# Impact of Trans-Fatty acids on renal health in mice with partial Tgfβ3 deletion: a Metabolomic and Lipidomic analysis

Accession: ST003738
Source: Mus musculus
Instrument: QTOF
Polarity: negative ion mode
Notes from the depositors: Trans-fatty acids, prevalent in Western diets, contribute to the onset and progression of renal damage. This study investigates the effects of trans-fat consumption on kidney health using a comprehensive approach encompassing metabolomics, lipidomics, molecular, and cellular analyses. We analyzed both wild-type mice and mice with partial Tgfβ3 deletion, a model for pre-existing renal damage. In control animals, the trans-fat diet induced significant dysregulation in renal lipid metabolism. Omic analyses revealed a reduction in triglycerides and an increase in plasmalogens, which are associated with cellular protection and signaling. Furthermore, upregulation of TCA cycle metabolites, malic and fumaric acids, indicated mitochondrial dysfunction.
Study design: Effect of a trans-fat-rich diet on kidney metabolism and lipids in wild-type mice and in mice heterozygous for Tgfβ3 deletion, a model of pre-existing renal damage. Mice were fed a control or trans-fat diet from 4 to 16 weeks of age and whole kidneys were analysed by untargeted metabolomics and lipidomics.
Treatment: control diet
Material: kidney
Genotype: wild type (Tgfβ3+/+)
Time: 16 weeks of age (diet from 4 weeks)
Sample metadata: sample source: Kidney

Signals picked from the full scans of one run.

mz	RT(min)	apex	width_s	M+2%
890.492	12.50	1.2e3	26	-
807.516	12.50	1.2e3	16	-
1019.512	12.50	1.2e3	36	-
680.058	12.52	3.6e3	258	-
821.530	12.52	1.2e3	49	-
201.896	12.52	1.0e3	170	-
847.490	12.53	2.1e3	25	-
568.495	12.53	1.5e3	10	-
906.538	12.53	1.4e3	21	-
842.493	12.53	1.3e3	24	-
897.493	12.53	1.3e3	21	-
814.105	12.53	1.2e3	290	-
831.094	12.55	1.5e3	257	-
952.529	12.55	1.5e3	28	-
963.482	12.55	1.1e3	31	-
221.975	12.55	1.1e3	10	-
598.504	12.55	1.1e3	14	-
826.530	12.57	1.1e3	10	-
863.539	12.57	1.1e3	22	-
822.538	12.60	1.9e3	18	-
829.096	12.62	2.9e3	308	-
533.022	12.62	2.8e3	246	-
772.522	12.62	1.8e3	42	-
795.521	12.62	1.7e3	25	-
796.542	12.65	1.1e3	36	-
771.518	12.67	3.7e3	40	-
804.481	12.70	1.9e3	27	-
433.968	12.70	1.0e3	230	-
256.953	12.72	1.2e3	34	-
310.965	12.77	2.2e3	258	-
310.931	12.77	1.2e3	64	-
949.504	12.78	2.3e3	18	-
901.508	12.78	1.4e3	25	-
794.533	12.78	1.1e3	17	-
311.962	12.83	1.2e3	210	-
738.535	12.85	1.1e3	11	-
719.487	12.87	2.0e3	31	-
355.988	12.87	1.4e3	72	-
68.996	12.88	1.0e3	21	-
925.505	12.90	3.5e3	16	22
842.522	12.90	1.2e3	18	-
752.535	12.92	1.2e3	37	-
377.948	12.92	1.0e3	49	-
144.959	12.95	1.0e3	13	-
841.523	12.97	2.2e3	18	-
957.443	12.97	1.1e3	17	-
977.021	12.97	1.1e3	12	-
288.936	12.98	1.1e3	57	-
473.400	13.02	1.3e3	53	-
818.518	13.02	1.0e3	37	-
281.968	13.03	1.1e3	10	-
326.903	13.05	1.1e3	67	-
894.083	13.07	2.1e3	94	-
868.544	13.07	1.1e3	14	-
193.029	13.07	1.0e3	43	-
262.859	13.08	1.6e3	76	-
301.932	13.10	1.8e3	236	-
768.497	13.10	1.5e3	20	-
316.947	13.10	1.1e3	49	-
185.884	13.12	1.0e3	56	-
102.934	13.13	2.1e3	487	-
806.539	13.13	1.4e3	17	-
265.972	13.15	2.8e3	262	-
694.482	13.15	1.6e3	16	-
129.936	13.15	1.0e3	19	-
654.299	13.15	9.9e2	39	-
420.845	13.17	1.5e3	79	-
895.083	13.17	1.3e3	90	-
837.549	13.17	1.0e3	25	-
122.931	13.18	1.2e3	70	-
61.989	13.18	1.0e3	20	-
854.495	13.20	2.7e3	20	23
460.002	13.22	2.3e3	241	-
899.562	13.22	1.8e3	23	-
720.492	13.22	1.0e3	41	-
68.996	13.25	1.2e3	6	-
896.081	13.25	1.0e3	121	-
832.545	13.27	1.4e3	43	-
898.559	13.28	3.3e3	24	-
688.492	13.30	2.5e3	24	-
869.538	13.30	1.3e3	32	-
774.583	13.32	3.3e3	26	-
381.987	13.32	2.7e3	246	-
765.521	13.32	1.4e3	17	-
998.027	13.32	1.3e3	13	-
832.503	13.33	9.8e2	15	-
793.505	13.35	2.2e3	26	-
307.968	13.35	1.0e3	90	-
352.859	13.37	2.6e3	67	-
877.542	13.37	1.6e3	26	-
775.588	13.37	1.1e3	18	-
873.158	13.40	1.4e3	89	-
895.592	13.42	1.1e3	13	-
942.546	13.43	1.8e3	26	-
679.432	13.43	1.2e3	13	-
572.481	13.45	3.6e3	12	39
607.041	13.45	2.2e3	255	-
650.498	13.45	2.0e3	12	-
874.149	13.45	1.6e3	104	-
820.551	13.45	1.3e3	24	-
